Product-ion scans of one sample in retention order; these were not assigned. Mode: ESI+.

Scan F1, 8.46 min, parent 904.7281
Peak m/z	Relative
365.323	156
366.330	68
379.303	68
383.332	316
384.333	60
395.291	57
397.312	999
398.316	324
399.320	58
415.322	971
416.328	285
417.330	61
433.334	58
454.389	72
468.371	604
469.375	163
471.313	68
473.323	147

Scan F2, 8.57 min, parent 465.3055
Peak m/z	Relative
95.085	323
119.085	277
121.099	305
135.116	221
145.100	307
147.119	416
149.134	246
159.119	352
161.135	228
173.131	231
175.146	238
189.165	264
201.164	221
203.183	259
215.180	604
217.195	228
397.311	999
465.304	352

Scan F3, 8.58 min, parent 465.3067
Peak m/z	Relative
105.070	308
107.086	349
121.102	322
123.115	401
133.104	333
147.119	477
149.134	479
159.115	315
163.146	428
187.146	416
189.165	378
201.165	353
215.178	495
243.211	439
367.339	330
397.312	999
398.317	317
465.307	445

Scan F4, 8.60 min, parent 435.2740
Peak m/z	Relative
105.073	320
135.117	283
147.119	237
159.119	342
161.132	283
171.117	218
173.131	268
175.150	296
201.169	270
213.163	440
227.185	226
315.237	228
333.243	635
357.240	231
397.310	749
398.314	335
399.314	218
435.275	999

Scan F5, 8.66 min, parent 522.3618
Peak m/z	Relative
120.082	776
147.120	105
149.130	103
159.119	142
161.130	130
166.087	999
175.148	123
184.074	439
201.166	227
202.167	98
213.165	97
215.181	121
229.160	119
243.177	103
293.232	96
321.257	165
339.271	226
504.350	190

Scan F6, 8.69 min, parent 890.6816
Peak m/z	Relative
319.243	16
337.254	76
338.254	24
355.266	17
383.296	810
384.299	250
385.303	64
401.307	999
402.311	285
403.312	61
419.319	175
420.320	64
437.329	106
438.329	23
439.281	17
454.354	152
455.357	37
459.311	86

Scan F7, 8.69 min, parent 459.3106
Peak m/z	Relative
120.082	27
135.117	30
151.075	63
152.081	30
153.126	34
165.092	32
166.094	24
203.111	27
205.129	31
215.181	25
221.122	27
238.142	25
335.234	32
383.295	23
429.229	27
456.803	25
457.338	35
459.310	999

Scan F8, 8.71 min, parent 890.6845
Peak m/z	Relative
319.242	36
337.254	89
338.255	21
383.297	929
384.300	290
385.302	33
397.313	24
401.308	999
402.310	314
403.315	47
419.317	164
420.324	47
437.328	81
438.330	36
454.356	121
455.356	58
455.393	21
459.309	113

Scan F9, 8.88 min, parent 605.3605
Peak m/z	Relative
115.018	132
127.054	170
132.049	136
133.033	350
133.062	394
155.046	149
165.092	222
172.074	131
173.055	999
174.064	280
179.039	196
190.085	345
239.239	166
256.263	863
257.266	249
291.074	151
308.260	338
388.284	130

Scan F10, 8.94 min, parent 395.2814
Peak m/z	Relative
95.086	306
96.897	329
105.070	341
108.095	295
135.120	463
144.101	846
145.101	620
147.114	463
149.134	325
155.069	425
155.087	321
157.047	390
195.154	321
237.224	413
241.150	314
319.197	459
339.252	528
395.280	999

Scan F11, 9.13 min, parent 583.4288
Peak m/z	Relative
103.096	149
111.079	126
202.059	130
203.117	121
293.178	198
308.218	152
309.182	195
311.192	999
312.195	196
315.202	157
329.200	979
330.203	277
347.213	524
348.221	138
367.660	130
379.094	133
412.228	128
583.428	205

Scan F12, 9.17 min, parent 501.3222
Peak m/z	Relative
137.046	130
153.086	81
159.111	88
162.117	83
165.095	107
192.147	106
223.144	182
361.175	79
373.276	104
380.201	81
403.988	82
413.268	865
414.276	187
431.279	145
465.328	93
498.319	99
499.376	135
501.321	999

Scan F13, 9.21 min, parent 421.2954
Peak m/z	Relative
129.082	619
145.859	396
146.081	570
147.118	684
149.131	472
151.075	950
152.083	478
177.128	586
191.106	538
196.130	418
205.122	576
263.238	576
279.143	423
290.169	429
318.244	407
331.212	483
345.206	429
421.291	999

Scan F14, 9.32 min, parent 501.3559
Peak m/z	Relative
72.010	31
105.068	27
128.988	28
137.048	53
191.990	27
229.820	28
233.113	28
263.097	28
295.178	31
307.245	27
340.298	41
351.181	32
413.272	40
415.335	28
499.237	27
499.341	66
499.377	147
501.357	999

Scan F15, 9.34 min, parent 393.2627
Peak m/z	Relative
95.047	192
131.082	180
132.093	129
142.053	132
153.022	130
175.149	136
180.020	150
187.024	129
215.117	136
226.045	132
263.081	156
311.184	227
335.185	147
337.204	194
345.197	152
355.263	228
379.300	138
393.267	999

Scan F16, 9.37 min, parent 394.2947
Peak m/z	Relative
95.085	208
108.054	193
119.046	161
125.094	161
133.104	172
143.090	159
203.120	165
213.966	163
225.125	174
264.117	170
293.208	185
333.151	231
333.202	165
335.197	208
360.232	178
392.283	250
392.341	187
394.292	999

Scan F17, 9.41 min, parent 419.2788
Peak m/z	Relative
103.055	69
120.082	999
121.084	75
131.053	41
135.115	44
149.058	66
159.120	36
166.087	712
167.090	100
177.088	35
179.039	41
205.130	35
209.113	44
335.193	53
359.252	51
370.311	59
417.260	41
419.279	487

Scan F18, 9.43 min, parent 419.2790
Peak m/z	Relative
103.054	90
104.056	53
120.082	999
121.085	125
131.050	86
149.136	62
166.086	642
167.092	63
168.090	52
179.040	57
317.249	61
321.245	64
353.200	55
359.256	77
370.311	154
400.322	71
417.260	60
419.277	927

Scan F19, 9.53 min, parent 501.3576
Peak m/z	Relative
88.116	52
93.911	48
109.103	48
123.058	99
141.065	74
145.100	63
151.071	67
159.114	53
163.123	54
197.083	48
303.269	83
335.157	52
420.168	53
426.322	52
485.343	157
499.380	149
499.677	50
501.358	999

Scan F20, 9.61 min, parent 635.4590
Peak m/z	Relative
133.088	45
225.079	68
243.091	51
261.101	48
317.207	45
319.197	156
321.240	122
335.171	62
335.257	96
337.207	784
338.211	141
339.213	60
344.256	84
355.217	999
356.221	270
367.285	52
373.227	74
635.460	122

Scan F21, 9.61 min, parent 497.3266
Peak m/z	Relative
107.081	47
121.103	49
161.065	50
169.047	49
172.037	56
172.124	49
174.085	50
183.135	52
315.915	54
355.216	53
355.260	122
356.213	70
423.266	48
439.240	53
460.372	59
479.329	62
495.311	82
497.325	999

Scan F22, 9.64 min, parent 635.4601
Peak m/z	Relative
243.091	87
261.101	60
299.136	65
317.212	67
319.196	106
320.199	64
321.241	340
322.245	66
335.259	391
336.262	115
337.208	871
338.209	185
339.195	60
344.254	77
355.218	999
356.222	153
373.226	142
635.460	124

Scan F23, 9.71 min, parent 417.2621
Peak m/z	Relative
95.085	150
120.081	226
121.101	156
123.116	139
137.131	114
147.123	150
165.084	105
175.152	110
236.063	118
280.262	158
315.230	167
319.223	114
321.246	110
323.166	123
355.214	140
415.249	182
415.301	140
417.262	999

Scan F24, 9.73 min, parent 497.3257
Peak m/z	Relative
124.126	113
151.069	113
161.095	195
163.044	110
165.100	126
203.106	131
222.117	111
227.101	182
235.096	131
298.218	113
319.203	126
321.250	110
339.263	113
345.202	188
349.243	123
489.887	126
495.301	139
497.324	999

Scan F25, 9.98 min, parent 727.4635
Peak m/z	Relative
102.065	49
319.224	186
320.228	91
335.191	90
351.161	61
353.203	128
381.241	59
415.249	83
429.286	59
429.314	72
431.237	86
431.278	57
433.252	51
610.334	51
613.348	59
613.811	50
614.349	69
727.463	999

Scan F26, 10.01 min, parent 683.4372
Peak m/z	Relative
124.077	64
146.107	71
168.107	115
173.126	55
180.102	56
212.133	56
299.144	62
351.161	70
352.166	68
353.204	70
406.294	172
455.217	58
476.235	62
536.301	54
540.457	55
541.802	69
667.394	56
683.436	999

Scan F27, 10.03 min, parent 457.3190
Peak m/z	Relative
115.963	38
119.037	87
137.047	999
138.050	68
162.097	60
165.093	164
179.103	39
183.143	42
218.047	56
235.114	48
241.068	53
324.003	44
342.217	39
351.181	39
353.204	74
370.202	39
420.280	44
457.321	194

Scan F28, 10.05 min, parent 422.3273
Peak m/z	Relative
120.082	18
131.087	23
133.053	29
140.071	59
147.117	24
217.089	19
225.119	18
227.115	20
287.141	24
293.185	18
304.263	38
323.255	189
324.259	32
325.262	19
353.200	24
404.309	19
420.282	43
422.327	999

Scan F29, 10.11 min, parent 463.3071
Peak m/z	Relative
122.119	60
123.123	65
131.111	73
147.074	56
173.085	64
189.158	58
200.179	58
214.991	59
293.919	65
299.115	59
316.233	57
319.228	63
361.227	62
377.201	87
385.221	57
441.312	65
443.378	60
463.304	999

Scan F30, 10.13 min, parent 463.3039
Peak m/z	Relative
127.011	74
136.919	63
136.998	72
140.074	71
142.062	63
156.074	88
183.047	63
189.093	80
205.122	100
230.091	66
256.231	68
294.192	68
319.226	85
333.213	80
349.239	70
353.207	66
368.197	74
463.305	999

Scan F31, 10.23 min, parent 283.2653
Peak m/z	Relative
91.054	139
93.071	373
95.086	386
97.066	351
97.102	209
107.086	632
109.102	350
111.082	166
121.102	590
125.098	195
135.117	999
136.119	158
139.112	304
149.133	686
153.127	195
163.149	434
177.163	364
247.244	256

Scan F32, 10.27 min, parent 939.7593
Peak m/z	Relative
321.212	19
339.222	217
340.226	39
341.213	13
353.200	11
357.233	425
358.236	75
359.241	21
375.243	160
376.248	32
635.459	20
636.463	14
639.273	12
639.491	999
640.494	498
641.498	105
642.498	16
643.485	16

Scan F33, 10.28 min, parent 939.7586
Peak m/z	Relative
321.215	20
339.222	209
340.226	35
341.211	17
353.196	12
357.234	398
358.236	95
359.240	17
375.244	151
376.246	41
635.455	15
637.469	13
639.491	999
640.495	378
641.495	102
642.503	14

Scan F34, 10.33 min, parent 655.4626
Peak m/z	Relative
165.095	57
199.031	38
283.265	48
299.120	64
335.171	85
336.183	85
337.184	805
338.189	202
339.188	58
351.254	54
353.195	95
354.197	54
355.195	999
356.195	209
357.198	70
373.199	38
653.384	41
655.464	69

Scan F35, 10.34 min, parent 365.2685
Peak m/z	Relative
107.091	109
133.101	82
147.119	110
150.142	101
155.167	94
157.101	85
167.115	90
186.066	101
201.165	118
241.122	101
290.095	86
301.230	107
321.211	105
322.185	82
323.253	103
339.218	84
341.255	88
365.267	999

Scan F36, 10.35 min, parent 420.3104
Peak m/z	Relative
95.083	34
137.059	144
138.063	62
140.068	93
151.074	48
165.089	37
166.102	36
214.162	46
302.248	81
303.231	62
320.260	38
321.242	573
322.243	206
323.251	44
339.222	58
357.236	49
374.298	42
420.311	999

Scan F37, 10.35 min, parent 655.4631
Peak m/z	Relative
177.113	51
271.079	53
299.118	66
327.230	65
335.129	51
335.176	103
337.185	665
338.186	191
346.279	80
353.172	52
354.198	92
355.194	999
356.197	288
357.199	86
359.257	76
371.188	57
373.209	76
653.432	59

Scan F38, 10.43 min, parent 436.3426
Peak m/z	Relative
140.069	60
154.085	41
155.085	18
174.989	15
175.109	17
238.067	17
304.262	50
305.264	21
322.267	19
323.256	142
324.260	25
335.172	16
337.186	39
338.186	24
339.182	16
355.194	62
418.336	34
436.342	999

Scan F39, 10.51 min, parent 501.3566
Peak m/z	Relative
120.086	77
149.031	62
166.086	62
178.047	66
182.090	75
202.086	71
213.011	66
245.202	61
271.190	71
315.187	67
333.181	62
354.209	69
369.106	68
398.211	96
404.128	66
424.287	70
443.357	104
501.356	999

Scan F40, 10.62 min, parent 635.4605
Peak m/z	Relative
263.247	36
299.258	52
321.241	171
322.245	58
335.128	44
336.210	38
337.104	40
337.209	524
338.215	95
339.213	42
355.217	999
356.220	189
357.218	39
373.228	449
374.231	126
376.235	36
410.088	39
635.461	407

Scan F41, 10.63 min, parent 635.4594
Peak m/z	Relative
253.251	41
299.144	44
299.259	170
312.250	40
321.241	303
322.244	151
335.126	133
335.173	40
337.212	422
338.214	105
339.208	40
355.217	999
356.220	319
357.218	45
371.194	52
373.229	479
374.231	159
635.462	374

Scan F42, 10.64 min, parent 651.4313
Peak m/z	Relative
215.060	35
271.083	32
304.262	30
321.241	177
322.243	39
350.267	94
351.178	57
351.264	56
353.178	333
354.184	121
355.181	67
369.195	110
370.189	57
371.189	999
372.193	207
373.190	100
649.464	43
651.431	146

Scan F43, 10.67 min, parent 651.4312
Peak m/z	Relative
215.056	143
304.267	62
321.240	103
322.246	45
350.268	155
351.179	55
353.180	391
354.187	70
355.179	53
355.223	68
369.193	80
370.195	84
371.190	999
371.244	52
372.192	251
373.190	139
375.189	46
651.434	75

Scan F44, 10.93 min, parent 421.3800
Peak m/z	Relative
108.031	97
109.101	85
142.124	239
151.005	87
159.121	88
159.150	999
163.005	97
165.051	84
165.093	129
177.014	85
182.157	92
185.131	85
189.117	135
348.327	240
365.355	229
400.332	98
401.354	118
421.375	121

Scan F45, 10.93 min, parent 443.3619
Peak m/z	Relative
120.081	486
121.099	156
123.118	105
135.120	168
147.115	101
149.134	142
161.133	108
165.165	101
166.084	124
182.950	216
215.182	142
299.293	102
335.169	257
357.286	108
370.318	145
376.281	107
377.272	102
443.362	999

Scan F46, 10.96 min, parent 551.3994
Peak m/z	Relative
110.103	83
131.000	170
149.013	134
189.159	85
197.120	516
206.126	218
243.145	170
263.236	184
319.194	391
320.199	92
337.206	594
338.214	79
374.258	999
374.760	286
375.261	131
375.760	128
393.228	88
551.393	107

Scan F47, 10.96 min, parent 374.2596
Peak m/z	Relative
95.086	192
121.101	248
131.002	567
133.100	245
145.100	260
149.013	255
161.133	242
197.117	168
245.227	364
263.236	174
319.196	508
320.199	179
337.206	999
337.272	182
338.210	213
355.215	209
355.268	230
358.346	202

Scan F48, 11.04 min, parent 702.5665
Peak m/z	Relative
102.070	19
117.091	23
189.173	20
212.214	17
346.274	17
348.289	999
349.238	19
349.295	256
350.293	23
374.269	17
375.254	35
376.287	20
377.269	484
377.388	20
378.271	110
379.276	21
403.280	19
501.967	20

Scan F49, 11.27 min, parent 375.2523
Peak m/z	Relative
77.921	75
103.055	201
120.081	999
121.085	196
145.101	87
159.118	114
163.115	71
166.086	577
199.149	101
225.175	72
227.187	82
271.173	66
273.189	105
313.209	66
335.185	76
355.261	135
356.272	97
375.249	107

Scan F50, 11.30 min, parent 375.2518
Peak m/z	Relative
113.063	81
120.081	999
121.082	70
133.101	120
143.005	61
166.085	246
185.133	66
201.130	98
210.134	68
213.166	102
229.156	72
254.209	145
272.179	63
283.075	61
331.217	63
355.264	122
357.273	69
375.248	142

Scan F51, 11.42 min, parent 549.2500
Peak m/z	Relative
102.071	52
293.206	59
329.203	57
331.054	43
421.233	104
422.246	45
434.200	44
449.236	52
466.211	45
476.207	45
492.204	49
493.258	49
494.270	56
503.237	56
521.257	263
522.262	76
523.263	69
549.252	999

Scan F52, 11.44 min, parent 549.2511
Peak m/z	Relative
170.140	90
178.055	86
221.135	104
236.237	85
295.205	84
311.191	253
329.200	102
376.165	84
420.251	114
433.325	84
447.216	112
461.201	109
476.221	102
493.260	155
494.268	120
521.259	455
522.265	179
549.252	999

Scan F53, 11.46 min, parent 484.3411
Peak m/z	Relative
127.073	108
162.045	119
163.092	112
164.091	110
165.052	144
176.224	112
182.066	122
195.120	107
213.086	107
218.124	112
313.212	110
321.200	112
339.248	108
373.249	108
379.291	103
388.137	103
429.323	117
484.341	999

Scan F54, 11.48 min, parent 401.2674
Peak m/z	Relative
51.903	80
113.059	177
115.954	125
116.969	76
120.080	902
121.083	131
125.019	100
126.968	83
130.071	80
134.080	87
135.114	144
143.088	76
154.983	82
166.087	304
319.257	80
349.982	77
395.024	84
401.265	999

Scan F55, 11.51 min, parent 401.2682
Peak m/z	Relative
94.932	38
113.059	71
120.081	675
121.014	38
121.067	53
121.086	62
121.102	58
125.023	38
131.002	49
135.118	62
149.065	54
149.133	36
166.086	185
299.230	56
333.169	38
353.958	50
399.312	57
401.268	999

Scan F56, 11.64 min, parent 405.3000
Peak m/z	Relative
115.843	111
121.120	86
136.938	99
163.156	86
167.092	86
171.103	80
190.130	84
283.202	83
290.942	88
303.203	86
309.171	109
321.208	91
339.216	241
357.224	86
360.331	80
367.205	90
400.277	80
405.297	999

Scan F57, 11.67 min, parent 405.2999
Peak m/z	Relative
90.914	91
120.079	83
128.064	102
144.000	87
191.993	95
193.121	91
197.133	118
227.152	109
236.094	91
240.112	87
275.228	90
283.085	87
285.190	109
343.194	132
361.214	94
386.275	83
403.286	84
405.298	999

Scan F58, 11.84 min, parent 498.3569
Peak m/z	Relative
111.121	54
140.067	631
141.071	87
142.073	59
159.083	64
171.090	59
198.122	75
201.175	55
246.124	75
252.077	61
252.963	57
303.285	59
325.023	57
352.269	66
361.265	57
470.330	63
495.317	59
498.357	999

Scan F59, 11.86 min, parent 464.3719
Peak m/z	Relative
88.956	65
95.086	69
140.073	204
162.080	62
171.142	63
183.122	63
193.168	65
195.081	67
204.107	64
285.958	79
301.250	69
328.246	64
334.996	64
336.096	67
340.212	63
420.220	66
458.671	63
464.372	999

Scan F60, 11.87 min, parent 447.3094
Peak m/z	Relative
60.990	98
110.082	112
115.059	114
120.077	119
164.999	122
166.087	161
188.070	135
189.077	112
189.166	98
206.096	96
306.071	109
313.224	129
355.209	108
379.285	146
383.140	122
445.359	124
445.682	98
447.308	999

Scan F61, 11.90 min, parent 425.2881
Peak m/z	Relative
91.054	26
95.083	26
103.054	106
109.102	87
120.081	999
120.109	37
121.081	30
131.050	87
165.091	31
166.087	668
167.093	28
177.162	30
245.220	32
263.243	41
299.187	29
355.261	26
377.271	27
425.287	739

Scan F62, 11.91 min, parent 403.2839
Peak m/z	Relative
120.082	45
122.060	32
133.065	36
139.065	27
161.143	32
164.073	28
171.140	133
172.141	47
173.138	30
210.135	27
273.152	56
319.187	36
321.289	48
325.223	27
331.191	31
337.205	41
339.216	30
403.284	999

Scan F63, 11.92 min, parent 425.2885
Peak m/z	Relative
82.048	38
95.085	63
103.056	66
107.088	56
120.081	999
121.082	41
131.048	38
149.060	80
149.130	57
166.086	586
185.009	35
193.005	33
231.175	34
263.234	46
299.032	36
355.259	68
373.318	37
425.289	746

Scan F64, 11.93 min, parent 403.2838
Peak m/z	Relative
120.080	41
126.025	50
133.063	77
145.126	43
171.137	115
172.142	60
183.119	46
184.126	43
189.122	42
195.040	69
242.099	43
244.104	42
245.130	45
273.147	135
291.172	52
300.970	46
337.200	84
403.282	999

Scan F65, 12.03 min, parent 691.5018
Peak m/z	Relative
144.081	94
146.114	72
153.056	77
166.096	77
177.108	81
243.155	74
259.043	72
305.174	84
344.872	76
347.257	99
351.241	77
356.281	80
362.898	74
364.263	76
377.125	78
460.050	101
572.901	73
691.499	999

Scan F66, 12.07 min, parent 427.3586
Peak m/z	Relative
95.086	85
107.086	56
120.082	999
121.084	109
137.097	59
139.077	61
163.114	67
165.091	420
166.088	722
167.092	73
175.113	86
177.091	62
189.122	55
191.110	73
203.109	81
205.125	117
217.122	53
245.225	60

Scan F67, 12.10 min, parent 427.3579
Peak m/z	Relative
109.102	139
111.117	94
120.081	999
121.084	117
147.118	93
149.060	151
165.091	717
166.086	620
167.092	112
177.090	105
178.093	95
179.110	101
187.146	98
191.108	105
203.106	112
203.141	113
205.122	204
245.224	101

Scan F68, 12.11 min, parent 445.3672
Peak m/z	Relative
80.012	134
119.087	169
144.079	124
149.095	250
165.092	999
171.116	170
175.114	174
177.093	160
201.129	137
205.126	334
205.164	127
217.122	169
225.179	119
226.975	125
301.217	119
371.305	165
372.116	117
443.340	139

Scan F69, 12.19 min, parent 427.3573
Peak m/z	Relative
120.079	589
121.098	565
123.055	604
123.125	658
149.046	542
151.071	852
163.140	550
165.090	999
187.111	922
199.156	573
214.164	542
228.204	565
310.273	643
328.351	542
355.263	612
384.340	589
425.237	581
425.269	829

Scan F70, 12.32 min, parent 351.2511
Peak m/z	Relative
98.985	495
109.100	495
126.051	495
132.093	471
133.113	593
147.098	552
152.072	520
157.109	479
184.980	479
230.142	682
232.995	495
241.197	479
271.212	471
305.236	479
308.305	479
310.217	577
331.187	471
349.229	999

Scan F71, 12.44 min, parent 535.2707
Peak m/z	Relative
188.022	19
237.111	19
252.922	21
322.662	20
351.031	20
434.247	24
435.255	88
436.258	21
447.221	58
461.232	42
462.249	26
463.287	30
506.233	46
507.278	100
508.276	73
509.289	20
520.241	20
535.271	999

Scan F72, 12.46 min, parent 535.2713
Peak m/z	Relative
124.077	28
140.070	31
405.214	29
433.235	33
435.162	25
435.254	70
436.275	24
447.219	110
448.217	25
449.224	27
461.238	25
462.243	29
463.297	28
474.294	29
506.233	40
507.273	148
508.283	63
535.272	999

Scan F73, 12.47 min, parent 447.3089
Peak m/z	Relative
96.078	129
105.074	127
109.103	151
116.076	125
118.083	149
120.085	157
121.078	139
150.098	139
164.109	127
165.093	200
207.998	127
215.137	131
270.038	141
351.293	127
387.290	170
389.296	192
430.332	129
447.310	999

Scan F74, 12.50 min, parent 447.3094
Peak m/z	Relative
103.051	128
120.080	90
147.081	83
150.088	79
163.153	85
179.093	97
215.111	102
222.122	80
229.025	93
251.192	83
265.251	96
325.055	92
351.255	82
367.723	104
387.293	188
407.285	82
412.113	97
447.309	999

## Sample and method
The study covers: Homo sapiens, Rattus norvegicus
Mass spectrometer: maXis
Preparation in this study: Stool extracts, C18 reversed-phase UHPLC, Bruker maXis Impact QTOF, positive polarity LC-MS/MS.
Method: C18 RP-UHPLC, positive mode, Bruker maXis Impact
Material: stool
Title: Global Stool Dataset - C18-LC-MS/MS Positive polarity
